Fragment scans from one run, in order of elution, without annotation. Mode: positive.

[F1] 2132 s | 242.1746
msms = [(56.968,100),(69.096,12),(71.020,24),(72.903,13),(81.099,26),(82.925,23),(87.968,39),(94.104,16),(95.090,24),(96.096,21),(97.090,13),(98.083,24),(105.099,15),(105.920,13),(108.093,11),(109.080,40),(110.053,21),(111.118,37),(111.944,49),(113.849,13),(118.996,12),(122.971,25),(140.144,23),(146.975,25),(155.996,14),(157.857,20),(162.115,12),(168.091,17),(169.189,35),(170.983,21),(182.062,26),(185.946,22),(199.972,84),(207.039,17),(214.101,26),(224.115,72)]

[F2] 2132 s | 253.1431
msms = [(54.958,23),(57.025,74),(59.057,16),(67.000,17),(69.035,42),(81.060,31),(83.085,31),(85.082,39),(92.960,18),(95.040,57),(97.090,29),(99.031,100),(104.990,15),(107.109,24),(109.095,38),(111.108,16),(113.021,13),(121.147,21),(123.035,43),(133.106,17),(135.055,14),(137.079,21),(140.972,69),(147.109,15),(151.115,19),(157.000,15),(159.031,17),(161.023,13),(169.154,14),(177.087,11),(179.199,30),(183.000,13),(197.116,90),(217.262,21),(225.127,13),(235.033,26)]

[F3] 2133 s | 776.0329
msms = [(356.843,10),(358.957,9),(385.759,17),(386.756,38),(399.734,7),(400.837,10),(401.650,7),(402.940,10),(428.830,33),(443.497,7),(443.819,17),(469.967,14),(470.840,42),(481.914,7),(486.002,17),(486.903,10),(511.901,26),(512.914,100),(515.839,8),(516.583,30),(516.919,25),(517.774,22),(525.333,10),(528.019,12),(528.860,19),(539.764,7),(544.056,17),(544.878,46),(554.976,20),(566.195,9),(581.043,52),(587.018,10),(593.985,18),(607.737,9),(608.096,19),(718.032,58)]

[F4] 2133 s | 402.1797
msms = [(54.958,8),(56.947,8),(72.962,10),(83.005,5),(90.914,9),(99.041,100),(100.050,36),(128.935,9),(149.040,24),(150.075,17),(167.010,16),(167.976,19),(171.135,22),(185.003,11),(221.079,26),(222.063,33),(225.004,59),(226.071,84),(226.991,21),(228.014,13),(239.180,47),(240.121,48),(282.090,9),(295.140,24),(296.079,64),(299.059,14),(300.055,30),(303.191,4),(314.044,30),(385.409,6)]

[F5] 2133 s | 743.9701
msms = [(184.065,39),(184.869,5),(286.259,100),(414.705,8),(429.677,5),(456.791,7),(471.660,6),(498.843,13),(512.978,5),(513.720,8),(527.678,4),(540.948,13),(621.826,6),(622.849,9),(623.229,10)]

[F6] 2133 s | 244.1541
msms = [(54.965,91),(57.006,9),(72.951,26),(80.993,7),(83.089,100),(100.090,4),(112.023,5),(114.086,8),(121.139,5),(123.079,6),(130.019,5),(141.177,4),(157.949,5),(159.981,20),(162.047,5),(163.124,5),(170.044,6),(187.978,8),(216.057,11),(225.989,4)]

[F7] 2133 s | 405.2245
msms = [(56.967,86),(71.069,84),(95.084,18),(97.078,17),(102.065,25),(109.142,24),(123.066,28),(149.029,100),(150.124,31),(151.002,21),(163.073,17),(166.895,21),(183.972,24),(202.074,26),(223.024,26),(224.012,39),(224.984,26),(225.978,52),(227.092,66),(227.959,80),(240.033,23),(240.789,37),(241.099,23),(242.149,25),(284.977,36),(296.097,36),(296.984,18),(298.060,80),(300.114,20),(300.876,18),(301.886,37),(302.243,19),(302.763,17),(315.009,18),(345.045,35),(363.162,85)]

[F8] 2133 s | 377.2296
msms = [(57.001,12),(71.041,10),(72.008,5),(80.949,5),(85.079,8),(92.964,6),(95.113,6),(95.869,5),(98.021,4),(102.088,77),(103.133,7),(105.110,27),(129.152,5),(131.117,14),(135.034,18),(147.032,6),(174.100,5),(179.044,26),(185.064,8),(187.027,5),(203.052,7),(205.942,9),(220.151,5),(222.941,12),(234.046,4),(251.976,7),(262.773,5),(274.278,6),(284.159,4),(290.182,6),(315.320,10),(335.186,13),(336.257,100),(343.186,7),(360.155,7),(361.174,6)]

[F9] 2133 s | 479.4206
msms = [(56.937,10),(71.057,4),(85.003,5),(88.081,20),(91.026,7),(95.055,6),(97.003,7),(123.146,5),(129.158,4),(142.110,100),(148.842,5),(149.152,9),(150.059,4),(164.970,6),(168.949,5),(221.007,6),(222.103,10),(225.131,6),(226.967,13),(228.061,8),(239.982,13),(240.940,8),(242.044,10),(247.150,6),(296.016,5),(298.056,10),(300.065,9),(301.202,11),(301.759,4),(302.093,8),(356.093,9),(370.026,5),(371.011,5),(372.033,9),(372.371,7),(461.448,7)]

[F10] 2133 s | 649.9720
msms = [(81.105,9),(183.978,11),(202.100,10),(265.076,12),(267.190,8),(280.269,11),(282.165,8),(353.683,16),(372.667,8),(381.715,46),(383.821,9),(384.437,8),(395.742,8),(399.865,9),(414.794,9),(423.973,24),(424.487,9),(437.837,11),(438.825,34),(441.104,14),(441.724,7),(448.218,9),(466.081,23),(496.800,8),(507.896,27),(508.527,12),(512.479,8),(522.935,25),(523.939,8),(549.986,100),(568.005,12),(571.294,9),(573.967,9),(581.904,17),(589.989,21),(631.654,9)]

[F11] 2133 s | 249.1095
msms = [(54.994,6),(57.083,64),(66.911,8),(69.042,13),(81.068,9),(83.020,12),(95.008,10),(97.031,7),(104.982,11),(107.051,15),(109.050,22),(118.022,44),(119.081,26),(120.994,15),(133.087,24),(135.108,15),(137.102,23),(145.088,7),(147.086,23),(149.051,34),(151.110,7),(160.028,20),(161.019,100),(163.102,12),(165.064,9),(171.027,7),(173.060,9),(175.073,26),(179.090,9),(189.076,32),(193.168,61),(203.142,13),(206.974,7),(213.150,13),(221.066,8),(231.093,21)]

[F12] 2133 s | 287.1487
msms = [(55.005,15),(56.923,12),(64.952,17),(66.992,7),(69.056,60),(71.009,9),(80.992,10),(82.942,10),(85.096,7),(97.030,9),(98.951,100),(105.048,17),(108.983,17),(111.070,55),(117.144,14),(123.052,17),(125.093,11),(133.056,14),(135.083,24),(137.105,12),(142.951,8),(146.988,8),(148.984,12),(157.034,12),(159.053,7),(160.957,10),(163.037,21),(171.135,9),(175.008,12),(183.184,7),(202.932,7),(213.127,8),(225.032,7),(227.092,19),(259.248,8),(269.244,20)]

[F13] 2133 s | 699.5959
msms = [(68.932,12),(71.061,29),(73.031,17),(82.956,10),(85.085,31),(96.936,12),(105.089,100),(106.054,22),(125.028,12),(148.988,14),(167.052,16),(184.043,13),(220.879,14),(221.181,16),(223.090,15),(225.034,67),(226.016,13),(226.944,11),(239.145,57),(240.061,10),(241.098,14),(295.066,17),(296.074,21),(298.904,26),(299.256,15),(300.171,12),(300.760,10),(313.149,15),(337.030,16),(356.818,10),(369.226,17),(427.279,17),(441.307,17),(523.755,11),(537.514,36),(637.271,17)]

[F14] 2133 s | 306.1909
msms = [(54.976,11),(57.017,11),(68.992,4),(71.002,6),(72.982,22),(80.992,5),(82.987,9),(85.117,6),(87.969,30),(99.123,100),(104.957,4),(107.052,5),(109.112,6),(110.934,5),(112.894,11),(124.968,6),(136.973,4),(142.981,7),(150.127,8),(161.915,6),(163.940,7),(165.041,9),(169.039,6),(180.038,6),(180.803,4),(186.200,4),(217.923,6),(235.148,8),(253.040,5),(264.037,5),(288.143,13)]

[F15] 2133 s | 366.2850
msms = [(54.966,13),(56.925,100),(68.933,20),(70.997,11),(74.096,10),(81.055,25),(83.063,44),(84.942,9),(88.084,59),(100.114,10),(101.062,95),(111.050,15),(114.926,15),(123.111,19),(124.999,16),(128.091,16),(135.043,34),(148.988,10),(157.035,22),(163.138,9),(171.214,23),(175.161,13),(184.000,26),(203.191,12),(206.197,10),(219.124,10),(226.220,10),(254.155,9),(256.242,13),(278.080,21),(280.304,10),(324.243,10),(330.154,10),(331.116,10),(348.300,18),(349.101,26)]

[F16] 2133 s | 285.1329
msms = [(54.895,40),(56.923,98),(62.956,28),(66.948,18),(69.007,30),(71.074,37),(80.996,17),(83.089,30),(85.023,40),(88.008,49),(95.032,49),(97.023,26),(98.994,100),(102.992,19),(109.087,37),(117.017,18),(123.074,39),(125.089,25),(135.140,20),(136.960,17),(142.076,56),(143.053,52),(144.103,49),(145.193,28),(149.031,19),(160.992,30),(173.024,26),(197.021,33),(201.133,28),(222.852,19),(225.166,25),(238.965,19),(242.991,37),(267.189,22),(269.017,57),(270.881,19)]

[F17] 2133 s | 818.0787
msms = [(124.988,4),(184.010,100),(185.023,31),(186.011,4),(298.982,6),(355.337,6),(357.090,4),(510.809,5),(525.804,6),(552.893,18),(741.074,4)]

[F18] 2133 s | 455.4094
msms = [(68.949,6),(70.961,9),(83.079,16),(95.054,8),(97.033,8),(101.041,21),(111.094,15),(123.139,15),(125.169,9),(135.179,6),(142.882,6),(149.124,22),(167.167,15),(173.105,7),(175.091,7),(188.154,6),(194.824,6),(202.091,7),(231.150,100),(241.140,9),(245.282,6),(259.001,6),(354.800,7),(356.093,10),(358.031,19),(371.651,11),(378.983,5),(383.755,6),(384.758,7),(385.848,22),(395.123,6),(413.916,10),(417.028,5),(419.514,6),(437.431,22),(438.420,8)]

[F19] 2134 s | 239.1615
msms = [(54.930,8),(56.986,56),(58.928,9),(67.064,9),(69.043,13),(72.967,46),(81.027,15),(85.023,6),(88.946,38),(91.022,70),(95.032,32),(97.086,7),(98.999,9),(104.997,40),(109.147,23),(110.954,7),(119.035,17),(121.109,7),(123.038,16),(127.095,6),(133.095,11),(137.108,17),(143.088,7),(146.980,12),(148.846,11),(151.101,11),(161.065,10),(163.045,19),(165.186,12),(175.056,13),(179.159,9),(183.191,6),(193.026,10),(196.925,5),(203.121,10),(221.089,100)]

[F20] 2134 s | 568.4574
msms = [(69.050,7),(80.961,7),(102.000,4),(111.138,8),(121.064,4),(123.132,38),(141.868,6),(157.864,5),(165.057,5),(184.041,15),(198.148,8),(201.972,7),(205.190,4),(222.879,5),(226.226,5),(268.262,5),(270.882,8),(295.315,5),(311.129,5),(338.220,9),(367.754,5),(368.246,100),(368.683,33),(426.386,4),(455.205,8),(465.354,5),(471.359,4),(479.208,5),(487.404,8),(515.281,12),(550.542,8)]

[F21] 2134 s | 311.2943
msms = [(56.938,10),(69.102,8),(71.045,7),(85.064,5),(91.032,17),(221.091,83),(225.034,38),(227.047,7),(239.015,100),(293.214,4)]

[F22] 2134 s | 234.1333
msms = [(54.935,14),(56.968,10),(83.108,21),(89.055,13),(99.027,5),(101.048,7),(109.063,5),(111.012,56),(128.925,8),(135.005,4),(147.103,20),(155.017,70),(172.902,66),(173.207,38),(174.048,5),(178.011,4),(187.772,4),(196.013,7),(198.950,7),(206.123,9),(216.114,6),(217.076,100)]

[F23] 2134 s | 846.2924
msms = [(72.960,12),(148.845,28),(166.962,18),(184.079,22),(220.998,51),(225.066,75),(239.107,100),(242.806,4),(281.154,12),(286.268,15),(295.128,47),(299.056,59),(313.053,6),(355.015,10),(369.170,41),(415.101,6),(787.384,5)]

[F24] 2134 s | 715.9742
msms = [(355.713,5),(356.840,35),(371.853,7),(383.813,6),(384.813,89),(398.706,5),(399.765,27),(400.724,17),(425.860,13),(426.790,97),(440.725,5),(441.848,38),(467.699,9),(468.857,74),(479.753,5),(483.888,42),(495.904,12),(509.932,4),(510.939,100),(514.864,46),(515.702,4),(516.007,5),(521.857,12),(522.737,5),(523.759,5),(536.877,10),(541.830,4),(542.934,36),(549.972,7),(551.882,5),(563.980,19),(564.875,23),(578.892,64),(579.369,8),(591.929,20),(605.965,54)]

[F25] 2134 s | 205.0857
msms = [(54.945,28),(57.007,13),(58.955,15),(68.891,21),(80.974,15),(86.950,24),(97.040,20),(97.859,11),(106.078,12),(107.996,19),(114.060,16),(115.005,38),(117.105,29),(118.992,26),(120.089,22),(121.072,15),(121.990,34),(124.091,56),(124.896,18),(132.093,27),(132.905,31),(135.008,35),(136.118,15),(142.006,16),(145.835,42),(148.995,63),(150.042,100),(160.053,40),(161.060,19),(163.011,35),(164.170,28),(164.910,13),(177.971,58),(188.099,63),(191.035,29),(196.112,19)]

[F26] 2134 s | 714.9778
msms = [(355.714,34),(382.757,14),(383.779,72),(397.795,13),(398.803,37),(399.776,16),(424.788,9),(425.879,77),(440.883,23),(441.800,7),(466.823,13),(467.921,68),(478.844,5),(482.917,28),(494.964,7),(509.446,6),(509.942,100),(513.859,36),(514.711,6),(515.017,5),(525.918,11),(535.854,9),(536.302,6),(537.053,6),(540.930,5),(541.917,36),(551.759,6),(562.929,16),(563.976,13),(577.163,5),(577.723,31),(578.082,33),(590.917,30),(592.006,5),(605.013,54),(697.363,5)]

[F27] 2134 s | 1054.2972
msms = [(149.020,48),(167.217,8),(221.094,40),(225.110,30),(239.205,21),(265.058,10),(280.970,8),(283.037,8),(285.104,31),(298.941,100),(299.296,10),(340.737,8),(345.139,15),(354.956,49),(355.342,18),(355.681,8),(358.886,60),(414.948,21),(418.961,7),(428.855,13),(429.238,21),(459.521,7),(465.426,7),(489.077,7),(539.266,9),(550.363,7),(583.245,7),(599.481,7),(600.455,7),(674.058,7),(694.592,9),(719.697,8),(738.029,10),(812.320,12),(849.202,8),(888.741,14)]

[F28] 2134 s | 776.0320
msms = [(386.940,42),(388.135,22),(424.955,22),(427.718,26),(428.821,74),(429.728,36),(440.864,23),(444.084,33),(444.744,44),(469.989,21),(471.775,36),(474.818,21),(485.769,26),(486.594,42),(487.279,31),(487.855,25),(499.121,24),(511.824,33),(512.755,27),(513.133,26),(513.884,55),(516.991,18),(517.903,88),(530.040,35),(539.795,22),(544.921,25),(546.050,52),(567.914,27),(581.796,28),(582.196,45),(608.014,19),(609.027,74),(611.230,20),(613.972,24),(654.645,23),(719.063,100)]

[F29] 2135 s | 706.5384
msms = [(184.049,100),(185.100,12)]

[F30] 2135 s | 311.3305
msms = [(56.933,11),(69.095,8),(71.018,10),(73.019,21),(83.083,8),(91.061,16),(95.105,7),(97.091,8),(111.109,6),(221.039,70),(224.955,40),(227.032,8),(239.044,100)]

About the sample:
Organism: Homo sapiens
Acquired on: Orbitrap Eclipse
Preparation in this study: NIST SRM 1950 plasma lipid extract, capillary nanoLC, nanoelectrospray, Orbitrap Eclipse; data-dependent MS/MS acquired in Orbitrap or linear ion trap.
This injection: method: MS/MS in quadrupole linear ion trap; material: plasma (NIST SRM 1950 reference material)
Study: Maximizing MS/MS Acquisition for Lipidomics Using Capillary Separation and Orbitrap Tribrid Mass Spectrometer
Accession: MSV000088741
